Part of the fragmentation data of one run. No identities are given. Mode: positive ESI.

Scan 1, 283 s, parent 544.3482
low abundance [0-10%] at m/z 473.3679, 455.2894, 445.9121, 417.3702, 400.2657, 397.3250, 346.2499, 298.2002, 247.1147.
less abundant [10-30%] at m/z 526.3930, 499.3789.
abundant [30-100%] at m/z 516.3843, 445.2955.

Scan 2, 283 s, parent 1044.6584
low abundance [0-10%] at m/z 879.6710, 861.8024, 675.4465, 657.4380, 592.3947.
abundant [30-100%] at m/z 1026.7191, 661.4466, 643.3835.

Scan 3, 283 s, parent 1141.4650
low abundance [0-10%] at m/z 1055.4290, 969.3911, 453.1721, 367.1360, 281.0990.
less abundant [10-30%] at m/z 883.3559, 797.3187, 711.2828, 625.2458, 539.2088.
abundant [30-100%] at m/z 1141.4644.

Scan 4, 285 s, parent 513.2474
low abundance [0-10%] at m/z 477.3354, 445.1400, 331.2148, 313.1428, 279.1195, 161.0333, 123.0215.
less abundant [10-30%] at m/z 349.1466, 317.1390, 299.1421, 171.0663, 153.0501, 147.0363.
abundant [30-100%] at m/z 495.2690, 335.1705.

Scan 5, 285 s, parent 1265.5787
low abundance [0-10%] at m/z 1235.9528, 1234.1216, 1219.9819, 1209.2285, 1207.8794, 1194.0519, 1188.7797, 1183.8656, 1153.7120, 1153.0890, 1076.8694, 965.8928, 945.6847, 906.0792, 903.4382, 894.7640, 887.4265, 837.7412, 801.7072, 793.5656, 774.9449, 752.4543, 719.3112, 669.6437, 517.9771.
less abundant [10-30%] at m/z 1243.9636, 1233.0829, 1229.7943, 1221.9617, 1205.6171, 1196.8079, 1177.6847, 1163.5414, 797.7269.
abundant [30-100%] at m/z 1247.8687, 1246.8433.

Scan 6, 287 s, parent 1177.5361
low abundance [0-10%] at m/z 1159.1545, 1123.9811, 1108.5457, 1103.2256, 1093.6531, 1075.6986, 1050.8973, 1039.6470, 1035.7500, 945.8062, 926.4818, 883.5664, 861.4168, 857.2599, 801.5889, 749.6821, 676.6328, 673.6672, 647.2596, 619.4311, 601.3619, 597.5056, 518.0267, 505.6990.
less abundant [10-30%] at m/z 1169.3719, 1145.6520, 1141.8365, 1133.8149, 1127.4460, 1104.7618, 1092.6536, 1047.8464, 1003.7902, 989.4310, 863.5889.
abundant [30-100%] at m/z 1159.8119.

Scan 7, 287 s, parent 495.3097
low abundance [0-10%] at m/z 495.3137, 478.3091, 467.2904, 463.2847, 451.3409, 449.3337, 437.3229, 435.3491, 427.2865, 425.2908, 421.2603, 411.2964, 409.2496, 396.3299, 393.2567, 343.1958, 341.2275, 313.2377, 299.1303, 147.0309.
less abundant [10-30%] at m/z 459.3271, 439.2028.
abundant [30-100%] at m/z 477.3248.

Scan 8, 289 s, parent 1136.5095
low abundance [0-10%] at m/z 1117.9407, 1104.3763, 1100.4471, 1092.7996, 1015.5286, 947.5437, 841.5185, 755.9140, 603.8844, 497.7289, 496.8644.
less abundant [10-30%] at m/z 1119.7355, 1101.3837, 1033.7134, 929.4689, 756.7468, 669.7868, 584.3326, 411.7075, 259.1315.
abundant [30-100%] at m/z 1118.8217, 861.5009, 843.2520, 775.4530, 757.4755, 689.3352, 671.2301, 603.2062, 585.3336, 517.2965, 499.0637, 431.1630, 413.2877, 345.1370, 327.0896, 241.1246.

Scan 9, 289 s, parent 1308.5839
low abundance [0-10%] at m/z 1291.7241, 1290.1945, 1272.9166, 1250.8781, 1033.6561, 1032.8950, 1015.6109, 1014.8525, 928.8424, 668.8438, 583.4424, 582.5118, 496.8948, 411.8024.
less abundant [10-30%] at m/z 1290.9254, 947.4462, 929.5422, 861.5338, 842.6703, 756.2290, 670.8383, 670.0498, 497.9501.
abundant [30-100%] at m/z 843.5188, 775.3217, 757.3593, 689.4949, 671.4647, 603.2668, 585.1380, 517.2660, 499.1846, 431.1846, 413.1727, 345.2393, 327.0175.

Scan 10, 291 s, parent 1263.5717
low abundance [0-10%] at m/z 1254.6051, 1200.3633, 1195.8246, 1191.8331, 1183.8057, 1177.5165, 1175.8230, 1161.3137, 1143.5848, 1114.0007, 1111.7236, 1104.0116, 1099.7576, 1084.8179, 1059.6647, 1049.5696, 934.7867, 901.6061, 769.3698, 723.5436, 693.4264, 687.8499, 683.4190, 603.2017, 583.5712, 463.2086.
less abundant [10-30%] at m/z 1244.9503, 1232.0504, 1230.9412, 1227.7648, 1219.7820, 1218.9454, 1205.7825, 1203.8391, 1110.0645.
abundant [30-100%] at m/z 1245.7563.

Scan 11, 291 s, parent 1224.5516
less abundant [10-30%] at m/z 1162.8013, 710.4881, 709.4491, 691.4033, 690.4597, 605.4429, 603.4177, 346.1941, 240.9766.
abundant [30-100%] at m/z 1207.7574, 1206.7621, 1205.9384, 930.5944, 759.3691, 758.2239, 673.3868, 672.3136, 671.4383, 604.2535, 587.3197, 586.5347, 585.0541, 519.3602, 518.2987, 517.3496, 501.2729, 500.2224, 499.0087, 433.2895, 432.2781, 431.2718, 414.0607, 413.0662, 345.2055, 328.1536, 326.9328.

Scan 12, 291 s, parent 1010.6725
low abundance [0-10%] at m/z 993.6553, 974.7081, 879.6391, 861.6994, 645.5659, 623.4937, 558.4046, 496.3311.
abundant [30-100%] at m/z 992.7177, 627.4448, 609.4254.

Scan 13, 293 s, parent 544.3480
low abundance [0-10%] at m/z 473.2500, 455.2833, 417.3141, 397.2624, 346.2086, 298.1789.
less abundant [10-30%] at m/z 526.3954, 499.3733.
abundant [30-100%] at m/z 516.3634, 445.2904.

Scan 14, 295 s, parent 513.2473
low abundance [0-10%] at m/z 477.2678, 445.3219, 317.1616, 313.1332, 299.1363, 161.0363, 123.0226.
less abundant [10-30%] at m/z 331.1450, 171.0330, 153.0318, 147.0196.
abundant [30-100%] at m/z 495.2603, 349.1606, 335.1749.

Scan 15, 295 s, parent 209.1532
low abundance [0-10%] at m/z 194.1738, 192.0994, 177.1472, 167.1206, 164.1896, 153.1431, 149.1724, 139.0916, 135.0863, 133.1553, 123.1186, 113.1221, 81.1121, 57.0860.
less abundant [10-30%] at m/z 173.1501, 164.9262, 151.1146.
abundant [30-100%] at m/z 191.0838, 163.1308.

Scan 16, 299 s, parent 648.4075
low abundance [0-10%] at m/z 613.4500, 612.3745, 588.4108, 572.3793, 545.3262, 536.0196, 507.3492, 490.3383, 453.3223, 450.2327, 404.2718, 281.0856, 168.0213.
less abundant [10-30%] at m/z 631.4196, 630.3765, 603.4232, 563.3166, 422.2557, 309.1238.
abundant [30-100%] at m/z 620.4604, 535.3514.

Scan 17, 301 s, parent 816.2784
low abundance [0-10%] at m/z 797.7735, 788.6899, 679.9213, 653.1646, 517.0779, 381.1285, 321.1453.
less abundant [10-30%] at m/z 798.5257, 681.1495, 562.2416, 545.1975, 291.0312.
abundant [30-100%] at m/z 563.1828, 426.9898, 399.1460, 309.0632.

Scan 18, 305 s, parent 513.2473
low abundance [0-10%] at m/z 496.1348, 494.6629, 469.1569, 467.2980, 459.3325, 457.2894, 445.2451, 429.3456, 427.2276, 411.3033, 317.1632, 313.1052, 299.2556, 171.0522, 153.0394, 147.0423.
less abundant [10-30%] at m/z 477.3230, 349.1531, 335.1559, 331.1213.
abundant [30-100%] at m/z 495.2827.

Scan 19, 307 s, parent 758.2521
low abundance [0-10%] at m/z 628.1423, 533.0696, 532.0851.
less abundant [10-30%] at m/z 713.2313, 515.0580.
abundant [30-100%] at m/z 600.1475.

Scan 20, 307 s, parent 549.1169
low abundance [0-10%] at m/z 520.4755, 517.4031, 514.4252, 512.3850, 507.3238, 505.3852, 504.4955, 503.3073, 502.5938, 495.3830, 493.0120, 491.4802, 490.3695, 489.3908, 485.3318, 480.3863, 479.4087, 475.5308, 467.1541, 465.3777, 464.5149, 463.3523, 461.3222, 447.3455, 445.3910, 436.3181, 435.3748, 429.3431, 419.3245, 399.3178.
less abundant [10-30%] at m/z 532.3268, 521.3529, 513.3503, 481.3389.
abundant [30-100%] at m/z 531.3593, 530.3885.

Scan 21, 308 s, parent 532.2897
low abundance [0-10%] at m/z 523.1335, 504.4325, 500.4342, 488.4296, 487.3860, 486.4679, 479.4313, 478.5047, 476.3957, 474.2195, 472.4482, 470.3649, 469.3577, 464.1273, 458.3371, 454.3955, 448.3495, 447.4017, 446.3539, 444.3787, 440.3575, 430.3436, 412.3748, 386.2436, 368.2628, 367.2638, 274.2696.
less abundant [10-30%] at m/z 513.5695, 498.4836, 497.3184, 496.3511, 462.4253, 290.3008.
abundant [30-100%] at m/z 515.3343, 514.3839, 480.3647.

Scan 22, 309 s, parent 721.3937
low abundance [0-10%] at m/z 704.4875, 693.5871, 692.5210, 689.6143, 677.4698, 676.5311, 663.5692, 661.5046, 659.5291, 652.5256, 651.4521, 649.2820, 647.4255, 636.5138, 635.4145, 633.5373, 608.4266, 607.4693, 601.3514, 597.2473, 585.3304, 571.3802, 567.3789, 563.3495, 543.3772, 541.3986, 495.4142.
less abundant [10-30%] at m/z 702.5933, 685.5204, 637.4409, 619.3881, 569.3082.
abundant [30-100%] at m/z 703.4830, 665.3889, 653.4325, 581.3710.

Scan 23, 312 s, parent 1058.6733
low abundance [0-10%] at m/z 1041.6078, 1030.6847, 1026.6826, 1014.7760, 1000.7692, 893.7510, 875.7776, 657.4918, 647.5621, 625.5574, 592.4780.
less abundant [10-30%] at m/z 675.5591.
abundant [30-100%] at m/z 1040.7522, 661.4390, 643.4761.

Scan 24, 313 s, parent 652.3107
low abundance [0-10%] at m/z 635.4136, 633.4806, 616.5868, 566.4343, 547.2913, 538.3719, 519.4001, 493.9754, 406.9996, 290.9343.
less abundant [10-30%] at m/z 634.4612, 564.1597.
abundant [30-100%] at m/z 565.2531, 537.1385, 495.1766, 477.2057, 467.1203, 449.1571, 379.0461, 309.0596.

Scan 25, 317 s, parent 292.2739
low abundance [0-10%] at m/z 247.2619, 244.1469, 242.2125, 123.0411.
less abundant [10-30%] at m/z 122.0473.
abundant [30-100%] at m/z 273.2321, 243.1961.

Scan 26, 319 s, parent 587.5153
low abundance [0-10%] at m/z 539.6068, 527.5734, 514.4997, 485.4095, 467.3016, 420.4057, 418.4380, 315.2990, 282.3495.
less abundant [10-30%] at m/z 570.4713, 568.5891, 551.5713, 543.6104, 519.3598, 342.3280, 316.2825, 299.2638, 297.2642, 290.2719, 272.2657, 242.2142.
abundant [30-100%] at m/z 569.4594, 419.4032, 298.2495.

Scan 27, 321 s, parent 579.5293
low abundance [0-10%] at m/z 570.3938, 551.2944, 547.2687, 544.4279, 535.3807, 534.3843, 533.3481, 525.3936, 523.3764, 521.3916, 520.3463, 519.3564, 517.4025, 509.3614, 507.4248, 505.4331, 495.3138, 493.3191, 491.3177, 477.2260, 465.4014, 437.3303, 423.3292, 359.2635, 290.2443.
less abundant [10-30%] at m/z 562.3212, 543.3906, 511.3028, 291.3264.
abundant [30-100%] at m/z 561.3390.

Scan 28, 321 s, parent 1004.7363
low abundance [0-10%] at m/z 995.6846, 977.7369, 973.6727, 969.6271, 968.5687, 960.7323, 959.8719, 959.0834, 945.6893, 944.7233, 936.5696, 935.4611, 933.7697, 920.6259, 902.3699, 901.5892, 892.5593, 859.7230, 857.5865, 820.7197, 819.6424, 818.7831, 778.6566, 744.6121, 715.6866, 705.5148, 663.5253, 662.5480, 661.3856, 592.4926.
less abundant [10-30%] at m/z 976.7375, 891.6498, 290.2155.
abundant [30-100%] at m/z 987.6495, 986.6761, 972.6757.

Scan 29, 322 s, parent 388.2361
low abundance [0-10%] at m/z 370.2740, 344.3039, 326.2356, 310.2691.
less abundant [10-30%] at m/z 159.9895.
abundant [30-100%] at m/z 328.1900, 220.0062.

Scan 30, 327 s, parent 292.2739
low abundance [0-10%] at m/z 292.2765, 247.2503, 242.2285, 123.0670.
less abundant [10-30%] at m/z 122.0654.
abundant [30-100%] at m/z 273.2558, 243.2403.

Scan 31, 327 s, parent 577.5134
low abundance [0-10%] at m/z 524.2382, 521.2542, 514.2558, 401.1968, 309.1845, 289.2559, 242.2441, 147.0439.
abundant [30-100%] at m/z 542.2523, 290.2686, 288.2525.

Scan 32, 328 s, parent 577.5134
low abundance [0-10%] at m/z 560.3446, 542.3676, 541.4398, 521.2625, 509.2682.
less abundant [10-30%] at m/z 559.3765, 288.2582.
abundant [30-100%] at m/z 290.2780.

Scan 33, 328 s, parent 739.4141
low abundance [0-10%] at m/z 720.6312, 710.8932, 703.5015, 693.7747, 683.4678, 671.4893, 668.4630, 620.4884, 612.4968, 599.4795, 595.4249, 564.4547, 521.3876, 448.3552, 363.3626, 346.3477, 247.0973, 223.1025.
less abundant [10-30%] at m/z 547.3912, 465.3485, 394.2811.
abundant [30-100%] at m/z 721.5073, 711.5284, 694.5354, 640.4345, 592.4185, 493.3520.

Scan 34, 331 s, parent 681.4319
low abundance [0-10%] at m/z 662.6513, 645.4897, 636.5109, 568.4684, 506.4879, 393.3261, 322.2258, 308.2019.
less abundant [10-30%] at m/z 663.4990, 421.3674.
abundant [30-100%] at m/z 653.4970, 534.4205.

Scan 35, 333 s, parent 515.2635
low abundance [0-10%] at m/z 497.2838, 479.3236, 479.2716, 454.1059, 287.1278, 277.1419, 269.1367, 240.2325, 153.0907, 133.1013, 123.0802, 111.0801, 109.1006.
less abundant [10-30%] at m/z 163.0751.
abundant [30-100%] at m/z 258.2422, 147.0802.

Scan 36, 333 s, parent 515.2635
low abundance [0-10%] at m/z 498.3450, 483.4167, 471.4948, 469.4013, 461.3649, 459.2627, 457.3634, 455.2610, 447.3320, 445.3271, 427.4733, 413.2028, 333.2228, 171.0863.
less abundant [10-30%] at m/z 479.3308, 353.2274, 351.2023, 335.1873.
abundant [30-100%] at m/z 497.3598, 258.2242.

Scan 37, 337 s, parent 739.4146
low abundance [0-10%] at m/z 722.5324, 705.9502, 695.5411, 693.8103, 683.5370, 681.5704, 679.5218, 670.4698, 668.4741, 653.5527, 637.3823, 626.5246, 625.4873, 620.5211, 612.4376, 599.4614, 595.3903, 591.8033, 448.2524, 363.1566.
less abundant [10-30%] at m/z 720.6751, 710.8043, 707.5646, 703.4787, 671.4402, 639.8122, 547.3436, 465.4021, 394.2595.
abundant [30-100%] at m/z 721.5156, 711.5165, 706.5945, 694.5133, 640.4616, 592.4447, 493.3030.

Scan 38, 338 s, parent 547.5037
low abundance [0-10%] at m/z 530.3405, 511.3149, 489.2355, 487.4001, 479.3094, 260.2069, 259.1812.
less abundant [10-30%] at m/z 529.3131, 258.2104.
abundant [30-100%] at m/z 290.2386.

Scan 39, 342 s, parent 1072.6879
low abundance [0-10%] at m/z 1055.6960, 1036.6931, 907.7173, 889.6672, 625.4504, 592.4338.
abundant [30-100%] at m/z 1054.6984, 661.4284, 643.4410.

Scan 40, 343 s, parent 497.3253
less abundant [10-30%] at m/z 429.2621, 423.2528, 413.2683, 411.2523, 405.2421, 397.2379, 393.2419, 377.2449, 341.1749, 339.1944, 327.1946, 325.1789, 299.1274, 289.1422, 287.1275, 275.1268, 271.1327, 239.0912, 171.1015, 161.0595, 153.0908, 137.1323, 133.1010, 123.1166, 111.0802, 107.0853, 95.0851.
abundant [30-100%] at m/z 497.3290, 479.3156, 461.3050, 395.2570, 355.1902, 343.1898, 147.0803, 135.1166, 109.1009.

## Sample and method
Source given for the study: soil microbial community
MS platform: LTQ Orbitrap Velos Pro
Run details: treatment: rewetting with water to 19% gravimetric water; method: LC-MS/MS positive mode, reversed-phase lipidomics; time: 20 min after wet-up; material: arid grassland soil
Dataset: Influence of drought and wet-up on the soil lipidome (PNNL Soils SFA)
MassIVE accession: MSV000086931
